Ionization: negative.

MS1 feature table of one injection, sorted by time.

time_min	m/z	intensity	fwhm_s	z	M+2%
18.64	756.501	1.7e1	7	-	-
18.64	166.888	1.6e1	6	-	-
18.65	365.710	4.0e1	9	-	-
18.65	454.660	3.1e1	18	-	-
18.67	505.586	2.9e1	17	-	-
18.67	512.614	2.4e1	8	-	-
18.67	685.592	1.6e1	8	-	-
18.69	361.707	3.6e1	19	-	-
18.69	453.664	2.6e1	15	-	-
18.69	440.669	2.3e1	8	-	-
18.69	102.945	1.7e1	10	-	-
18.71	603.582	2.4e1	10	-	-
18.71	146.931	2.2e1	18	-	-
18.71	669.578	1.7e1	8	-	-
18.71	379.693	1.6e1	6	-	-
18.71	725.497	1.6e1	11	-	-
18.72	219.820	1.6e1	7	-	-
18.72	744.504	1.6e1	7	-	-
18.72	342.844	1.3e1	6	-	-
18.74	416.671	1.9e1	9	-	-
18.77	163.881	1.9e1	14	-	-
18.77	142.891	1.7e1	30	-	-
18.77	644.603	1.6e1	10	-	-
18.77	622.555	1.4e1	7	-	-
18.79	396.817	2.4e1	15	-	-
18.79	242.859	2.4e1	11	-	-
18.79	357.710	2.1e1	30	-	-
18.79	484.647	1.7e1	9	-	-
18.81	367.718	2.7e1	8	-	-
18.81	140.894	2.2e1	41	-	-
18.81	218.817	1.9e1	17	-	-
18.81	449.753	1.9e1	10	-	-
18.81	270.789	1.6e1	12	-	-
18.81	730.533	1.6e1	9	-	-
18.81	608.531	1.5e1	10	-	-
18.82	356.712	2.0e1	7	-	-
18.82	407.695	1.4e1	7	-	-
18.82	635.563	1.4e1	6	-	-
18.84	137.004	3.6e1	57	-	-
18.84	746.444	1.5e1	11	-	-
